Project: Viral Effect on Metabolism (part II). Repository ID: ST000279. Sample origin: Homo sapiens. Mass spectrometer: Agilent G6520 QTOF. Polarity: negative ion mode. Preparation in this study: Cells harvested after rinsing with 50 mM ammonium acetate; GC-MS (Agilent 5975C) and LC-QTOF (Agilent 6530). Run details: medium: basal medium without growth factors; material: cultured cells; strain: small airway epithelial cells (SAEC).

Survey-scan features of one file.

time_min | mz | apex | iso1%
11.81 | 180.953 | 2.2e3 | -
11.81 | 365.237 | 1.7e3 | -
11.81 | 296.943 | 1.4e3 | -
11.81 | 336.968 | 1.4e3 | -
11.83 | 305.032 | 2.6e3 | -
11.83 | 318.920 | 1.8e3 | -
11.83 | 505.273 | 1.4e3 | -
11.83 | 372.997 | 1.4e3 | -
11.83 | 232.919 | 1.4e3 | -
11.83 | 275.053 | 1.4e3 | -
11.83 | 460.306 | 1.1e3 | -
11.83 | 468.278 | 1.1e3 | -
11.84 | 529.284 | 1.4e3 | -
11.84 | 325.017 | 1.2e3 | -
11.84 | 334.147 | 1.2e3 | -
11.84 | 474.262 | 1.2e3 | -
11.88 | 296.939 | 1.4e3 | -
11.88 | 165.019 | 1.2e3 | -
11.89 | 463.288 | 1.7e3 | -
11.89 | 291.094 | 1.7e3 | -
11.91 | 599.379 | 1.9e3 | -
11.91 | 255.022 | 1.3e3 | -
11.91 | 278.982 | 1.2e3 | -
11.91 | 490.286 | 1.2e3 | -
11.91 | 352.938 | 1.2e3 | -
11.91 | 358.172 | 1.1e3 | -
11.93 | 254.959 | 2.9e3 | -
11.93 | 278.927 | 2.2e3 | -
11.93 | 476.321 | 1.3e3 | -
11.94 | 302.887 | 1.7e3 | -
11.94 | 176.929 | 1.2e3 | -
11.94 | 158.991 | 1.2e3 | -
11.96 | 591.333 | 1.7e3 | -
11.98 | 194.941 | 2.7e3 | -
11.98 | 112.985 | 1.5e3 | -
11.98 | 194.981 | 1.2e3 | -
11.99 | 292.914 | 1.2e3 | -
12.01 | 270.932 | 2.0e3 | -
12.01 | 360.930 | 1.9e3 | -
12.01 | 312.911 | 1.3e3 | -
12.03 | 235.181 | 1.8e3 | -
12.03 | 238.904 | 1.6e3 | -
12.03 | 474.272 | 1.3e3 | -
12.04 | 320.995 | 1.4e3 | -
12.04 | 376.903 | 1.1e3 | -
12.06 | 305.035 | 2.0e3 | -
12.06 | 302.889 | 1.7e3 | -
12.06 | 263.103 | 1.3e3 | -
12.07 | 174.059 | 2.4e3 | -
12.07 | 177.984 | 1.2e3 | -
12.09 | 261.126 | 1.8e3 | -
12.09 | 225.080 | 1.7e3 | -
12.09 | 325.019 | 1.4e3 | -
12.09 | 294.896 | 1.3e3 | -
12.11 | 192.069 | 2.1e3 | -
12.11 | 432.261 | 1.5e3 | -
12.11 | 231.979 | 1.2e3 | -
12.12 | 205.053 | 2.0e3 | -
12.12 | 391.244 | 1.5e3 | -
12.12 | 565.322 | 1.3e3 | -
12.12 | 195.047 | 1.2e3 | -
12.14 | 253.073 | 2.5e3 | -
12.14 | 360.932 | 1.8e3 | -
12.14 | 230.914 | 1.5e3 | -
12.16 | 254.958 | 2.8e3 | -
12.16 | 210.915 | 2.0e3 | -
12.16 | 517.284 | 1.9e3 | -
12.16 | 342.825 | 1.9e3 | -
12.16 | 286.103 | 1.5e3 | -
12.16 | 665.335 | 1.1e3 | -
12.17 | 245.044 | 3.4e3 | -
12.17 | 94.981 | 2.7e3 | -
12.17 | 344.963 | 2.2e3 | -
12.17 | 275.051 | 1.2e3 | -
12.19 | 214.939 | 3.4e3 | -
12.19 | 513.300 | 1.9e3 | -
12.19 | 220.065 | 1.9e3 | -
12.19 | 196.925 | 1.2e3 | -
12.21 | 191.068 | 1.1e3 | -
12.21 | 222.886 | 1.1e3 | -
12.22 | 663.362 | 2.0e3 | -
12.22 | 334.144 | 1.3e3 | -
12.24 | 418.251 | 1.6e3 | -
12.24 | 468.273 | 1.4e3 | -
12.24 | 352.861 | 1.3e3 | -
12.24 | 665.339 | 1.2e3 | -
12.26 | 192.957 | 3.1e3 | -
12.26 | 202.054 | 2.7e3 | -
12.26 | 472.253 | 2.2e3 | -
12.26 | 273.020 | 2.2e3 | -
12.26 | 336.967 | 1.2e3 | -
12.27 | 325.022 | 1.6e3 | -
12.27 | 399.147 | 1.2e3 | -
12.27 | 114.980 | 1.2e3 | -
12.29 | 165.037 | 2.2e3 | -
12.29 | 345.088 | 1.6e3 | -
12.29 | 236.917 | 1.5e3 | -
12.29 | 537.335 | 1.4e3 | -
12.29 | 352.937 | 1.2e3 | -
12.29 | 530.301 | 1.1e3 | -
12.29 | 155.048 | 1.1e3 | -
12.31 | 196.988 | 1.8e3 | -
12.31 | 238.902 | 1.4e3 | -
12.31 | 357.218 | 1.3e3 | -
12.31 | 292.914 | 1.3e3 | -
12.31 | 444.971 | 1.1e3 | -
12.32 | 489.284 | 3.7e3 | -
12.32 | 275.104 | 1.5e3 | -
12.32 | 475.292 | 1.4e3 | -
12.32 | 276.053 | 1.2e3 | -
12.32 | 275.050 | 1.1e3 | -
12.34 | 230.987 | 2.5e3 | -
12.34 | 270.930 | 1.8e3 | -
12.34 | 263.045 | 1.4e3 | -
12.36 | 194.942 | 2.4e3 | -
12.36 | 531.285 | 1.8e3 | -
12.36 | 308.099 | 1.7e3 | -
12.36 | 444.242 | 1.7e3 | -
12.36 | 192.902 | 1.5e3 | -
12.36 | 491.275 | 1.3e3 | -
12.39 | 217.003 | 2.5e3 | -
12.39 | 503.276 | 2.1e3 | -
12.39 | 474.262 | 1.2e3 | -
12.39 | 354.851 | 1.2e3 | -
12.41 | 273.022 | 1.8e3 | -
12.41 | 599.373 | 1.7e3 | 44
12.41 | 565.318 | 1.1e3 | -
12.42 | 512.321 | 1.5e3 | -
12.42 | 388.135 | 1.3e3 | -
12.44 | 289.075 | 2.3e3 | -
12.44 | 305.040 | 1.6e3 | -
12.44 | 232.916 | 1.6e3 | -
12.44 | 352.869 | 1.2e3 | -
12.44 | 450.305 | 1.1e3 | -
12.46 | 515.294 | 2.9e3 | -
12.46 | 517.285 | 2.2e3 | -
12.46 | 505.271 | 1.7e3 | -
12.46 | 460.306 | 1.5e3 | -
12.46 | 502.253 | 1.5e3 | -
12.47 | 472.251 | 1.9e3 | -
12.47 | 261.058 | 1.8e3 | -
12.47 | 391.243 | 1.6e3 | -
12.47 | 545.290 | 1.2e3 | -
12.49 | 635.358 | 2.2e3 | 45
12.49 | 490.279 | 1.7e3 | -
12.49 | 609.353 | 1.6e3 | -
12.49 | 446.249 | 1.3e3 | -
12.51 | 513.294 | 2.0e3 | -
12.51 | 173.958 | 1.7e3 | -
12.51 | 339.035 | 1.5e3 | -
12.51 | 530.309 | 1.4e3 | -
12.51 | 468.265 | 1.2e3 | -
12.52 | 470.255 | 2.5e3 | -
12.52 | 444.244 | 2.2e3 | -
12.52 | 529.285 | 1.6e3 | -
12.52 | 501.266 | 1.4e3 | -
12.54 | 511.322 | 3.6e3 | -
12.54 | 274.053 | 2.8e3 | -
12.54 | 136.937 | 2.5e3 | -
12.54 | 271.084 | 2.4e3 | -
12.54 | 201.025 | 2.1e3 | -
12.54 | 273.029 | 2.0e3 | -
12.54 | 502.249 | 1.5e3 | -
12.54 | 357.173 | 1.2e3 | -
12.56 | 494.298 | 2.0e3 | -
12.56 | 325.019 | 1.7e3 | -
12.56 | 462.275 | 1.5e3 | -
12.57 | 516.290 | 1.4e3 | -
12.57 | 388.134 | 1.4e3 | -
12.57 | 486.249 | 1.2e3 | -
12.59 | 310.877 | 3.0e3 | -
12.59 | 463.284 | 2.4e3 | -
12.59 | 661.369 | 1.6e3 | -
12.59 | 471.263 | 1.5e3 | -
12.59 | 294.896 | 1.3e3 | -
12.59 | 352.855 | 1.3e3 | -
12.61 | 114.926 | 1.8e3 | -
12.61 | 134.972 | 1.7e3 | -
12.61 | 418.254 | 1.7e3 | -
12.61 | 365.232 | 1.6e3 | -
12.61 | 325.022 | 1.6e3 | -
12.61 | 334.142 | 1.4e3 | -
12.61 | 278.847 | 1.3e3 | -
12.62 | 472.256 | 1.7e3 | -
12.62 | 273.024 | 1.6e3 | -
12.64 | 342.825 | 3.0e3 | -
12.64 | 174.060 | 2.5e3 | -
12.64 | 61.989 | 1.7e3 | -
12.64 | 637.341 | 1.7e3 | -
12.64 | 254.877 | 1.1e3 | -
12.66 | 417.270 | 2.1e3 | -
12.66 | 196.992 | 1.7e3 | -
12.66 | 603.342 | 1.1e3 | -
12.67 | 132.937 | 3.4e3 | -
12.67 | 497.278 | 1.4e3 | -
12.67 | 276.047 | 1.1e3 | -
12.69 | 154.915 | 3.6e3 | -
12.69 | 514.298 | 2.8e3 | -
12.69 | 222.887 | 1.8e3 | -
12.69 | 271.082 | 1.7e3 | -
